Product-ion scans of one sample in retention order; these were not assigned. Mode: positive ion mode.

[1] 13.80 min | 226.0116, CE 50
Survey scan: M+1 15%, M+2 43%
strong (>30%): 188.535 211.551 147.834

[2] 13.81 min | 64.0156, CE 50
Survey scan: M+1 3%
strong (>30%): 46.810

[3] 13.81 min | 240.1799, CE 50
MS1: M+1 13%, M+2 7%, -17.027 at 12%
strong (>30%): 127.719 170.347 156.685 165.686

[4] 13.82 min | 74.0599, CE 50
strong (>30%): 46.065
medium (5-30%): 74.060

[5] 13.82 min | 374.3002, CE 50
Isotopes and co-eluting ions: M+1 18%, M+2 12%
strong (>30%): 62.994 81.495 92.657

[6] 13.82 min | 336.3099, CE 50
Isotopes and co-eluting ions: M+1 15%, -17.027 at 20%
strong (>30%): 148.998 64.087 75.717

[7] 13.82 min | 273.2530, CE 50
strong (>30%): 180.081 64.637 64.703

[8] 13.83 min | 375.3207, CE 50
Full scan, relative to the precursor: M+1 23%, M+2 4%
strong (>30%): 121.874 126.081 74.049 100.033 225.190

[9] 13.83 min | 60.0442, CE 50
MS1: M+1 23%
strong (>30%): 60.044 43.018
weak (<5%): 42.034

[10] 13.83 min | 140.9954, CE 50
strong (>30%): 117.970 58.933 94.821 45.859 72.394 61.177 77.610

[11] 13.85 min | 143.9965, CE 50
strong (>30%): 72.081 87.980 72.160 40.045

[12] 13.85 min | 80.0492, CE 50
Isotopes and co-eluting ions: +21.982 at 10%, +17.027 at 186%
strong (>30%): 80.049
medium (5-30%): 67.416

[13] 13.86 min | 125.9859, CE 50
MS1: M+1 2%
strong (>30%): 84.960 108.045 47.345 112.481 41.343 121.724 40.733

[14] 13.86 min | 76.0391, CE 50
strong (>30%): 76.039 67.579

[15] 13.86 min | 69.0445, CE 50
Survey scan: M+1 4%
strong (>30%): 69.045
medium (5-30%): 56.213 49.695

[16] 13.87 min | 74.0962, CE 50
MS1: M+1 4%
strong (>30%): 74.096
medium (5-30%): 46.065

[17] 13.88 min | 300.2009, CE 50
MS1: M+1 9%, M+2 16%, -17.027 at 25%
strong (>30%): 286.543 92.705 77.634 69.914 89.060 60.148

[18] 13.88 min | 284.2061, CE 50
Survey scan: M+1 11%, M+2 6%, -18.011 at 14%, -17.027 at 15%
strong (>30%): 161.629 51.273 56.332 214.006 108.876 51.105 118.539 96.741 60.635 64.453

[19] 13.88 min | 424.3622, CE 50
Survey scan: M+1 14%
strong (>30%): 91.364 78.713 99.512

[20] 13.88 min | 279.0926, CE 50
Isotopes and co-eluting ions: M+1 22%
strong (>30%): 279.094 50.102 112.033 105.836 72.294

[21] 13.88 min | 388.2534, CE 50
strong (>30%): 305.451 111.786 51.255 335.143 235.642 184.543

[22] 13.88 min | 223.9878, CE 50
strong (>30%): 81.098 51.493 88.350 109.599 60.307 68.880 69.350

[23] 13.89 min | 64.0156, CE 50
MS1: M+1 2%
strong (>30%): 50.606 44.678 50.985

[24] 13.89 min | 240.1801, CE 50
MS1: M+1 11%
strong (>30%): 149.409 226.576 52.840 161.961 100.570 105.589 119.638 78.059

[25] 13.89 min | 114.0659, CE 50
strong (>30%): 114.066 44.049 72.081

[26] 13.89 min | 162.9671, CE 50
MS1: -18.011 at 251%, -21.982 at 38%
strong (>30%): 79.216 129.837 71.989 42.440 55.382 144.920

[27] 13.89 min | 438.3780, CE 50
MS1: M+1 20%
strong (>30%): 89.060 63.428 341.220 75.724

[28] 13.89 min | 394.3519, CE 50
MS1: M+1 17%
strong (>30%): 323.257 364.303 217.864 214.765

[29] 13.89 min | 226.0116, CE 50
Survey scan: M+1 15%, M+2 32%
strong (>30%): 130.580 224.369 53.008 62.404 65.292 86.277

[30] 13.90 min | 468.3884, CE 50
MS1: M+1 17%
strong (>30%): 115.965 65.075 77.036 147.126

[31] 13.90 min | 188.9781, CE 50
strong (>30%): 94.165 71.275 57.327 150.300 98.467 65.497

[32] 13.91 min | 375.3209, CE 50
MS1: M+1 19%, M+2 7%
strong (>30%): 232.536 189.713 116.688 210.357 95.617 74.751 74.674 105.114 255.465 224.118

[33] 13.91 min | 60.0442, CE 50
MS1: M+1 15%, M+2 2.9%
strong (>30%): 60.044 43.018
weak (<5%): 42.034

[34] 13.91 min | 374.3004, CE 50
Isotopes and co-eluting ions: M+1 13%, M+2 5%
strong (>30%): 104.990 54.185 218.786

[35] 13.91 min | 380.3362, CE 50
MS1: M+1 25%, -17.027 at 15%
strong (>30%): 63.090 260.070 102.057 59.032

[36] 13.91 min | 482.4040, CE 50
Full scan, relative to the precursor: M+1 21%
strong (>30%): 102.138 67.070 73.799 75.005 161.455

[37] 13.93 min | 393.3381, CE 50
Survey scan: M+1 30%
strong (>30%): 322.254
medium (5-30%): 162.553 132.357 99.971 50.364 77.603 52.793

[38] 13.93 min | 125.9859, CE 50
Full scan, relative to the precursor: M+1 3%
strong (>30%): 84.960 51.981 51.628 41.393 47.916

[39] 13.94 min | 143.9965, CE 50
strong (>30%): 72.081 94.075 61.006 45.983

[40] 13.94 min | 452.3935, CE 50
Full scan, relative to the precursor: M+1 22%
strong (>30%): 316.862 72.949 423.600 61.194 277.596

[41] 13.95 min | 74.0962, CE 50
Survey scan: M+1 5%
strong (>30%): 74.096
medium (5-30%): 46.065

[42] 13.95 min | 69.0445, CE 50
strong (>30%): 69.045
medium (5-30%): 50.456 66.201

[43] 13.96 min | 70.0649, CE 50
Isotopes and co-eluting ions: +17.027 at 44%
strong (>30%): 70.065
medium (5-30%): 50.788

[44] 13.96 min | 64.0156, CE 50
strong (>30%): 40.788 55.104 48.154 44.759 55.072 56.170 61.956 54.312 59.573 48.389

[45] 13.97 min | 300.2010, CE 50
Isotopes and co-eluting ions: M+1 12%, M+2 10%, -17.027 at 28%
strong (>30%): 51.832 173.251 84.402 82.653 66.628

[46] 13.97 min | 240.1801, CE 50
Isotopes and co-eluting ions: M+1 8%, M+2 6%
strong (>30%): 130.406 68.797 73.925 97.829 55.150 54.615 131.801

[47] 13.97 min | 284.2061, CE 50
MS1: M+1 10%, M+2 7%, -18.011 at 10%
strong (>30%): 249.945 99.674 161.655 53.344

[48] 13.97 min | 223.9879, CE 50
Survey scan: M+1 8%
strong (>30%): 215.392 212.197 53.505 53.315 131.659 85.810 138.703

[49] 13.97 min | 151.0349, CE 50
strong (>30%): 45.033 110.669 70.175 95.031 108.002 42.745 53.728 132.381

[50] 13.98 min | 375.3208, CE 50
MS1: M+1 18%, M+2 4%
strong (>30%): 140.340 369.595 219.693 137.664 67.333 200.173 55.460

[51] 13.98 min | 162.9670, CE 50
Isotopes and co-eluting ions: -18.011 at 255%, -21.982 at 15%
strong (>30%): 139.038 45.821 93.756 54.280

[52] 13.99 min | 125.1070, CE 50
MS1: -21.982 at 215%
strong (>30%): 125.107
medium (5-30%): 71.447 84.971 95.205 62.288 65.120 60.745

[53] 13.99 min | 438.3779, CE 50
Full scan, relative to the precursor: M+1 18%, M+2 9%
strong (>30%): 89.060 78.431 403.807 76.583 209.254 70.428 92.239 98.174 75.816 51.301

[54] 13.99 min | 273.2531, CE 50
strong (>30%): 180.080 57.607 167.073 78.301 135.920 92.536 146.560 239.560

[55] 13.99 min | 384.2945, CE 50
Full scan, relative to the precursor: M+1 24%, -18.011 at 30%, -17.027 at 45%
strong (>30%): 320.643 210.795 78.828 105.594 94.550 95.186 60.690 250.982

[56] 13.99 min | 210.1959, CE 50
strong (>30%): 57.003 146.921 56.999 171.677 48.380 47.432

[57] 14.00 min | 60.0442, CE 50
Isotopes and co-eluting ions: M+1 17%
strong (>30%): 60.044 43.018
weak (<5%): 42.034

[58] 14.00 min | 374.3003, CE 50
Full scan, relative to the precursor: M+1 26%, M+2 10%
strong (>30%): 249.069 213.913 184.132 119.088

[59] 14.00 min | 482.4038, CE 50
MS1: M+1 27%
strong (>30%): 144.746 61.610 206.065 68.520 65.165 281.076 62.670

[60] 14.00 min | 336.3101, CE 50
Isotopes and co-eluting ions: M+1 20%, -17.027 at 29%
strong (>30%): 79.296 238.876 168.079 119.423

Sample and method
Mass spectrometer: Thermo Orbitrap Exploris 240
Run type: blank
Data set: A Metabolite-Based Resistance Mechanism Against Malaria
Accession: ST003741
